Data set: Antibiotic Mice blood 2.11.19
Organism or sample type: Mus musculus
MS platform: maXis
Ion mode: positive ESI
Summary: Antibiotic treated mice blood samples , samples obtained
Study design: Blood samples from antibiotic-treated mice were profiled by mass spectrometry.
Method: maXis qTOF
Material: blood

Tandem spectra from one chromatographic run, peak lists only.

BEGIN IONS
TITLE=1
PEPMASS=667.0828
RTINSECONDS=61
622.032 999
623.028 118
540.003 104
621.972 57
621.931 53
477.982 53
404.870 51
269.992 50
427.878 46
601.966 44
407.290 41
168.005 40
END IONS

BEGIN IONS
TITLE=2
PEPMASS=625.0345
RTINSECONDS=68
622.030 999
623.033 268
540.007 142
477.989 68
558.016 53
455.986 39
393.971 32
541.007 32
475.992 26
413.978 24
331.956 23
415.971 21
END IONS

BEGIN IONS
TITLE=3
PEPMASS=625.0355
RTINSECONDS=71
622.030 999
623.033 258
540.007 132
477.989 77
393.971 46
558.017 43
475.995 38
541.009 38
455.988 29
413.975 26
331.955 24
415.970 23
END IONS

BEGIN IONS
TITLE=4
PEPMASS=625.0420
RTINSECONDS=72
622.031 999
623.034 269
540.009 155
477.994 69
558.017 44
455.991 36
393.971 35
475.994 34
541.008 31
413.982 26
331.954 21
END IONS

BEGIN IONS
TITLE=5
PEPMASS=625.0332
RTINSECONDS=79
622.030 999
623.031 282
540.006 128
477.989 64
558.020 59
541.007 38
393.971 30
475.994 27
415.973 27
455.988 25
413.977 23
331.950 23
END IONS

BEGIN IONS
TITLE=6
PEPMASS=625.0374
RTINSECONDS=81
622.029 999
623.033 265
540.005 161
477.987 75
558.014 48
455.986 37
541.010 36
475.992 34
413.978 32
393.970 27
331.953 24
415.971 24
END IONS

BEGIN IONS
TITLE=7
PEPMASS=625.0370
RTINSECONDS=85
622.030 999
623.034 276
540.006 190
477.992 77
558.018 74
393.971 48
455.984 41
475.992 39
415.974 37
541.010 36
331.955 30
413.981 27
351.964 22
END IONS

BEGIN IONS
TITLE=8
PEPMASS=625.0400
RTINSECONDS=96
622.029 999
623.033 259
540.007 141
477.989 76
558.016 60
393.969 48
541.007 37
455.982 34
475.995 29
413.980 27
415.972 24
331.951 23
END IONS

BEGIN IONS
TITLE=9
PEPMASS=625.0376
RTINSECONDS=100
622.030 999
623.034 266
540.007 129
477.990 63
475.990 40
393.971 38
558.016 37
455.987 28
541.009 25
END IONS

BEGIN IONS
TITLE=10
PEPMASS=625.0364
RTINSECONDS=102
622.030 999
623.034 295
540.007 167
477.991 70
393.970 58
558.023 54
475.991 45
455.982 36
415.971 35
541.010 33
413.976 27
478.988 22
END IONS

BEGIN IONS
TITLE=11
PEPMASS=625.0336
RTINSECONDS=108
622.029 999
623.032 270
540.008 145
477.989 52
558.013 50
541.008 43
393.969 38
415.973 35
475.999 31
455.989 28
413.980 24
331.955 22
END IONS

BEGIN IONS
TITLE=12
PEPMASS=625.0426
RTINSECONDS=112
622.029 999
623.033 253
540.006 180
477.990 75
558.018 55
393.972 46
541.007 39
475.991 39
455.988 30
331.952 25
413.976 25
415.969 22
351.958 21
END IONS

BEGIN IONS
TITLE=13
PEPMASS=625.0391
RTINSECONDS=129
622.028 999
623.030 282
540.007 131
477.988 59
558.015 56
393.974 43
455.986 42
415.972 31
541.008 27
475.994 26
413.978 21
END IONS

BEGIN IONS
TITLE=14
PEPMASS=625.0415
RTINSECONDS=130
622.028 999
623.031 246
540.005 137
558.015 60
477.987 49
541.010 40
475.997 30
455.981 29
413.978 26
331.950 25
393.968 20
END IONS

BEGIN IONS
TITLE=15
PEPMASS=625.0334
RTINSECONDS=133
622.032 999
623.034 280
540.009 146
477.992 73
558.012 55
475.994 44
393.976 38
455.988 38
415.976 30
413.979 27
541.007 26
END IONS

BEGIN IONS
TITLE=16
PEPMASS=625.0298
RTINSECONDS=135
622.029 999
623.033 245
540.006 134
477.990 63
558.021 59
393.966 44
475.987 35
455.987 35
541.006 34
413.980 32
415.973 28
END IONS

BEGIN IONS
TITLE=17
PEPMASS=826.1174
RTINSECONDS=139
622.027 999
188.070 333
205.095 204
189.072 138
623.028 107
175.031 54
175.097 49
END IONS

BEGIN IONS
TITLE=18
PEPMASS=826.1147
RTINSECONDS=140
622.028 999
188.070 616
623.033 163
205.097 155
146.058 52
621.944 51
206.099 41
189.075 40
188.021 31
674.591 29
143.071 25
190.077 25
206.060 24
END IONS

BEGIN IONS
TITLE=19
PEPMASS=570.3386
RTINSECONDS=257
184.073 999
104.107 232
385.053 62
185.095 59
185.071 57
85.041 54
534.319 51
255.047 49
269.179 49
434.247 49
188.104 48
86.098 46
148.052 40
270.149 39
231.011 38
464.090 38
380.144 37
163.111 37
END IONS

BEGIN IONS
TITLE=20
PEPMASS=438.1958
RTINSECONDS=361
438.195 999
260.876 110
245.075 102
END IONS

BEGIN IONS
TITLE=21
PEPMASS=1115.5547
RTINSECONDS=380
570.280 999
568.262 779
546.284 688
385.272 377
106.052 286
569.267 247
547.287 226
361.273 218
571.281 218
552.277 207
528.270 159
311.238 156
260.051 147
441.264 95
242.043 87
362.272 87
287.233 79
572.288 77
END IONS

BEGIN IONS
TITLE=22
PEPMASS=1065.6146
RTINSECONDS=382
520.339 999
184.074 843
521.345 321
542.318 162
522.345 76
185.075 69
590.239 41
502.299 40
104.105 39
543.325 39
520.239 33
184.038 32
186.081 30
290.086 30
619.286 29
483.258 29
546.277 29
204.086 27
END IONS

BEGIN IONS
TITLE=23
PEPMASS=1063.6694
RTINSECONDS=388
520.341 999
544.339 912
1063.677 410
545.343 262
521.344 257
104.107 203
542.324 148
184.074 103
546.347 72
522.347 44
543.327 40
1061.665 33
502.324 27
647.441 26
623.445 23
534.359 23
483.254 21
END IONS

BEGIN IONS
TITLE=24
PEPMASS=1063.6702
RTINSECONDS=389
520.338 999
544.337 651
104.108 470
542.323 383
521.350 328
545.343 278
184.072 224
522.335 113
543.331 102
1063.657 82
168.069 64
623.425 56
155.009 49
385.223 48
1061.642 47
1018.268 45
204.082 42
END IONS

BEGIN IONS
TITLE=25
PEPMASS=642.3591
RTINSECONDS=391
339.290 999
340.294 221
140.073 158
188.089 143
558.317 107
294.075 105
152.068 86
141.081 84
170.083 83
206.101 67
341.313 67
522.316 58
540.292 57
184.074 56
127.035 55
91.046 52
339.227 52
559.328 52
END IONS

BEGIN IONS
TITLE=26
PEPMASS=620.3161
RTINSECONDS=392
540.004 999
477.990 478
558.021 477
475.993 271
393.975 260
455.989 188
415.979 153
541.004 143
331.952 97
395.959 94
413.980 90
478.981 89
351.948 84
559.024 80
457.986 72
352.945 65
414.987 64
435.299 62
END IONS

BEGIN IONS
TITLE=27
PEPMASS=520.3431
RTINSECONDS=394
184.071 999
104.105 158
313.272 132
146.978 130
459.246 57
258.106 44
185.074 44
257.246 37
314.272 27
124.990 26
337.278 25
86.091 22
338.273 21
END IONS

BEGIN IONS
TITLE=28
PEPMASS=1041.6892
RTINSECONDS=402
546.356 999
496.340 856
1041.693 362
104.107 271
497.339 270
518.320 216
547.361 213
184.074 155
519.322 84
498.349 51
649.462 42
459.250 33
548.372 28
185.078 26
599.395 26
545.349 25
599.439 24
520.327 23
END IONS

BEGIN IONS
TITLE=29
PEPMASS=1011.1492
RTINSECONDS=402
518.322 999
104.106 872
496.335 299
519.323 232
599.432 192
497.329 118
105.107 99
480.337 74
510.344 74
520.328 74
END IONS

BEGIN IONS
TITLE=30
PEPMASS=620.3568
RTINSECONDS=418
540.010 999
184.075 469
477.988 417
558.019 350
339.288 335
393.973 239
455.986 203
475.996 194
331.950 170
457.986 145
415.972 108
351.956 103
541.011 95
413.972 93
395.972 72
125.993 71
292.919 66
248.979 59
END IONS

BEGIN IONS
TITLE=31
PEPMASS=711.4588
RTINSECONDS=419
367.224 999
184.073 633
368.230 319
185.073 202
349.215 189
365.203 146
119.083 89
475.336 84
141.054 63
655.351 61
184.041 61
339.284 61
364.265 56
337.188 55
531.345 54
656.336 51
86.097 50
526.317 49
END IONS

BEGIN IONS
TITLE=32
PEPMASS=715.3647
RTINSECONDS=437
184.072 999
455.337 336
456.351 141
341.302 135
104.102 70
189.081 67
115.038 63
111.120 53
185.074 53
659.347 51
487.272 49
535.362 49
172.075 43
81.066 42
341.234 41
268.275 38
342.916 37
658.272 36
END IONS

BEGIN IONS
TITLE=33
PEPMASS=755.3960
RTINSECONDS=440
341.308 999
184.073 834
342.311 229
477.358 135
155.072 118
571.356 108
478.350 85
341.230 84
267.271 74
137.054 71
185.069 65
190.018 63
117.069 60
697.343 60
187.081 59
395.319 54
193.200 49
203.005 48
END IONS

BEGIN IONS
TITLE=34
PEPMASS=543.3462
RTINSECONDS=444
104.107 999
487.279 658
506.360 107
488.292 107
146.980 79
341.304 73
184.072 44
507.359 30
86.096 25
447.282 25
373.185 24
END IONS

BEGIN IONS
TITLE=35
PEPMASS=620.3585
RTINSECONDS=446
184.073 999
540.006 348
558.016 129
477.995 114
479.334 95
475.994 90
393.971 83
413.979 70
331.953 63
185.077 55
289.945 53
457.987 42
415.968 39
455.998 37
541.004 35
480.338 34
269.933 27
311.950 27
END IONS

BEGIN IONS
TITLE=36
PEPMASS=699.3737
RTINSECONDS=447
439.343 999
184.074 859
463.340 257
440.349 253
341.309 107
439.292 101
173.079 96
197.231 91
95.084 85
395.325 77
185.079 77
185.130 64
556.373 64
513.350 63
220.036 62
249.261 62
641.324 58
613.296 51
END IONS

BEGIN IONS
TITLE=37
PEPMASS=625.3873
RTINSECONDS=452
184.073 999
622.030 841
623.033 328
540.007 193
477.992 99
185.074 73
558.024 67
439.341 61
291.938 37
475.997 31
455.984 27
104.108 25
331.950 25
352.947 24
393.974 23
478.996 23
125.001 23
413.986 22
END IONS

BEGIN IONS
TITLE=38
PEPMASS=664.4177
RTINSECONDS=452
184.073 999
185.078 166
622.020 135
184.047 116
477.355 61
105.114 39
477.230 35
137.125 34
213.077 34
294.099 33
137.067 31
262.085 31
104.107 30
END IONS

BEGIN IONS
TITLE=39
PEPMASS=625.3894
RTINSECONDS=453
622.027 999
184.073 729
623.032 279
185.074 89
540.009 88
439.350 61
477.989 50
558.013 45
440.344 44
331.954 36
455.984 35
351.959 34
481.353 30
541.008 28
457.985 26
475.998 26
393.979 26
415.969 24
END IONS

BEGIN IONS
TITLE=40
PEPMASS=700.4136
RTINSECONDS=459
184.072 999
700.415 118
517.338 101
146.985 68
641.341 66
185.080 62
415.128 60
186.078 60
518.346 53
519.372 53
257.070 46
111.116 45
254.082 45
463.350 45
439.343 44
104.106 42
341.315 42
642.315 40
END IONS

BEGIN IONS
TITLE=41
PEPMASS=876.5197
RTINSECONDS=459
184.071 999
97.067 124
185.077 113
255.177 103
208.106 79
740.321 74
507.359 72
371.187 71
349.172 61
691.448 59
207.149 55
533.252 55
703.435 55
END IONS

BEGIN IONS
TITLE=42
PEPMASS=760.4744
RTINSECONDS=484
184.073 999
185.075 129
621.488 100
622.488 95
313.268 63
184.029 61
742.545 56
742.493 50
658.431 50
425.177 48
430.146 46
559.414 41
89.059 39
END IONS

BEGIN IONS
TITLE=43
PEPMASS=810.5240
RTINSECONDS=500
184.073 999
751.446 187
627.464 167
671.493 155
752.457 125
810.527 122
185.075 84
628.461 67
808.564 54
672.517 48
385.277 38
146.982 30
204.182 29
653.479 28
625.440 27
753.462 26
184.008 24
157.103 23
END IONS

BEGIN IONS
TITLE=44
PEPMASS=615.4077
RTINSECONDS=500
335.166 999
336.172 325
334.166 125
333.141 111
337.163 85
353.171 83
113.060 60
335.131 51
261.079 50
174.984 49
336.096 49
245.224 46
86.953 46
341.306 45
338.352 44
189.000 43
END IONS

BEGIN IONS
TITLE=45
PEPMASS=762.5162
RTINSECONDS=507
184.074 999
185.076 191
621.487 143
186.083 72
143.098 69
159.116 67
133.075 61
123.079 59
317.247 55
751.458 55
END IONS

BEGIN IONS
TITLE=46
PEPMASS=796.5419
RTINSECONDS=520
184.074 999
613.486 158
737.461 121
613.432 108
738.488 91
614.487 85
385.273 81
796.550 60
125.004 57
185.067 55
184.039 50
315.221 48
161.134 45
175.118 43
152.075 42
614.443 37
175.152 36
END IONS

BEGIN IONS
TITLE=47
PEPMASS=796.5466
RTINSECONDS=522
184.072 999
613.476 250
796.548 183
614.476 160
737.468 154
738.470 152
146.982 79
184.034 47
611.458 39
86.097 37
739.479 34
615.478 29
780.558 28
780.520 27
794.534 27
612.467 26
615.517 25
186.069 22
END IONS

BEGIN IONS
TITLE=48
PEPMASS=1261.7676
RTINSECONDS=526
366.141 999
204.090 157
367.138 110
573.514 56
186.081 50
613.049 42
205.088 37
367.169 37
END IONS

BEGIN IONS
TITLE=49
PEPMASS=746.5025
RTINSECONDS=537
184.072 999
184.041 111
385.235 109
605.496 103
185.077 99
109.103 90
282.271 80
507.411 66
247.212 64
110.105 58
209.090 57
301.242 55
277.225 54
439.349 53
275.203 52
371.033 52
327.304 51
293.205 49
END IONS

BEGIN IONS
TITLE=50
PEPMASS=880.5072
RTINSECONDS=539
207.998 999
184.073 788
878.541 122
693.499 108
821.481 99
186.075 97
185.077 87
695.494 86
878.513 86
267.268 58
164.075 57
189.165 57
133.107 56
878.465 53
91.051 52
285.007 52
339.294 52
105.078 50
END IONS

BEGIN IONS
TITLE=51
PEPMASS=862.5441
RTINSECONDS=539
184.074 999
185.078 135
184.038 133
125.000 67
186.079 61
263.215 60
220.143 49
292.098 45
500.299 45
177.111 44
178.131 43
493.393 42
677.477 42
96.086 42
860.527 42
467.333 41
121.062 40
201.111 40
END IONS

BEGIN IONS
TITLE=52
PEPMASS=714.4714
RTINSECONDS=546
184.074 999
185.074 145
571.483 105
124.998 46
335.113 46
343.011 42
285.239 42
206.057 41
529.381 41
225.161 40
243.112 36
END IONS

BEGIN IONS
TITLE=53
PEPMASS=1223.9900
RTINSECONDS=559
423.322 999
424.326 270
441.333 183
823.660 142
824.660 93
442.334 48
425.325 47
825.668 25
END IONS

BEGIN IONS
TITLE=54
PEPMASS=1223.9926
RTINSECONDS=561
423.324 999
424.327 289
441.334 190
823.660 128
824.659 80
442.339 57
425.330 42
END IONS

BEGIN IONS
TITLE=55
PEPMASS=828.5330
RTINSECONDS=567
184.073 999
647.510 136
185.072 77
648.497 74
105.069 48
350.268 39
145.100 36
137.090 34
173.125 32
521.831 31
769.436 31
118.055 30
195.118 29
184.016 28
546.386 28
104.103 27
137.118 27
686.427 26
END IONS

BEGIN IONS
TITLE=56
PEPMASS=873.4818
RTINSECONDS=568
184.073 999
185.076 239
268.003 170
563.256 98
812.537 89
269.008 85
589.490 67
322.023 63
428.269 63
757.471 63
184.042 62
237.114 58
733.379 58
589.392 57
871.504 57
237.163 56
373.102 56
313.288 55
END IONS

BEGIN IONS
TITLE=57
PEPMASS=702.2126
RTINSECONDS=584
355.069 999
299.062 599
223.064 542
359.027 475
356.072 406
285.010 303
429.089 284
225.043 258
360.033 214
357.068 186
371.102 185
297.083 169
286.009 137
281.050 132
301.061 113
341.021 106
224.065 104
300.061 95
END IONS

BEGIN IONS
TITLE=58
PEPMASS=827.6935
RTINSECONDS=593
425.341 999
184.072 401
426.342 270
647.506 96
369.336 71
427.334 63
125.000 56
444.332 55
137.131 51
378.075 49
104.106 47
426.267 45
99.084 43
457.089 41
END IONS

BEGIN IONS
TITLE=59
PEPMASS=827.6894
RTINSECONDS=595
425.338 999
184.072 418
426.350 228
647.507 155
427.347 95
185.069 71
189.159 46
426.303 46
293.238 44
786.504 40
105.069 37
111.085 37
427.302 36
91.050 35
END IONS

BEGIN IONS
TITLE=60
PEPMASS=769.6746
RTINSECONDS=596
184.074 999
385.277 109
383.330 104
185.071 65
625.505 59
145.094 46
384.327 45
215.118 44
716.534 43
169.102 39
187.155 39
217.005 38
228.981 38
332.294 38
351.247 38
197.097 37
524.133 37
197.015 36
END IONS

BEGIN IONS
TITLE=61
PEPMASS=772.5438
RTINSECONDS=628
184.073 999
185.077 112
772.555 108
383.328 103
247.015 83
232.995 80
769.699 76
281.094 71
109.104 70
770.687 69
769.514 67
369.365 66
135.117 65
302.293 63
135.083 60
367.336 59
384.344 59
356.066 56
END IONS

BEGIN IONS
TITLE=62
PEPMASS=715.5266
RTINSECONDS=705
715.524 999
333.201 380
405.314 73
334.205 65
423.313 40
121.095 29
335.216 28
195.085 27
311.139 25
349.170 22
429.078 22
END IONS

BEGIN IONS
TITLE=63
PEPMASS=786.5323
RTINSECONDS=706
124.087 999
607.392 217
551.333 156
663.447 132
552.331 126
608.398 122
664.456 97
495.270 86
125.084 69
122.097 68
123.093 43
496.273 39
END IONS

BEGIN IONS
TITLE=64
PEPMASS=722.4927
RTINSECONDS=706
607.393 999
551.330 960
685.436 808
663.454 736
495.271 652
608.395 542
664.460 436
552.335 434
496.273 227
609.393 127
439.204 120
665.465 77
686.418 72
497.283 66
553.338 57
686.458 55
718.547 50
495.192 47
END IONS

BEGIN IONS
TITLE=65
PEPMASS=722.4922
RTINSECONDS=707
607.391 999
551.330 956
495.264 753
663.454 543
685.439 441
608.395 410
552.333 394
664.459 263
496.268 204
439.203 112
609.399 90
553.334 89
665.466 57
497.275 50
610.399 24
686.432 20
END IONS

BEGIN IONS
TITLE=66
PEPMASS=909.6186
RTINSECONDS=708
247.167 999
124.089 244
206.139 184
248.165 128
125.094 121
126.096 95
242.120 68
245.092 54
END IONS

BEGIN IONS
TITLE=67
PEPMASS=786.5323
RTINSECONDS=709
124.087 999
607.391 213
663.454 158
125.088 138
551.329 135
495.261 121
608.399 92
552.338 91
664.458 88
123.092 72
496.260 58
122.095 46
184.073 37
609.392 35
665.489 34
665.453 27
END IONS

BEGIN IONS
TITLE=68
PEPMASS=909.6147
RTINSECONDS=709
247.164 999
124.087 928
248.169 237
685.435 92
247.124 75
122.148 63
313.081 56
435.300 56
452.704 53
453.222 52
251.248 51
165.113 49
300.068 49
476.450 49
791.577 49
END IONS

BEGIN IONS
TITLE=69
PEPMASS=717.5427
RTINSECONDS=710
717.534 999
715.526 699
333.200 285
335.223 238
551.331 164
607.391 147
495.265 79
333.153 62
663.446 50
336.205 49
663.476 47
349.165 46
350.159 45
369.346 45
337.232 45
147.115 42
END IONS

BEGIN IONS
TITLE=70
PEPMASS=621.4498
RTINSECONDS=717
539.993 999
393.965 841
331.949 692
477.988 570
253.103 430
277.767 289
389.248 276
391.928 254
182.117 250
END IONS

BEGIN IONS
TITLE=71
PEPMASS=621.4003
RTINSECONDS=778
540.004 999
477.990 578
270.115 346
563.441 346
341.337 336
393.962 331
195.096 296
540.051 286
END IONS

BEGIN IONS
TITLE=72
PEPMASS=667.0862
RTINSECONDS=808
622.027 999
623.038 179
624.037 109
295.921 52
540.022 51
621.948 51
477.983 47
370.367 45
86.086 45
247.911 43
268.109 39
196.975 38
462.677 37
516.765 36
END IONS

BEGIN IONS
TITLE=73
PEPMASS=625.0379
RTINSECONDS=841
622.029 999
623.032 309
540.005 153
477.991 62
475.998 46
558.020 45
455.986 42
393.970 39
415.973 31
541.009 30
331.955 28
413.978 25
END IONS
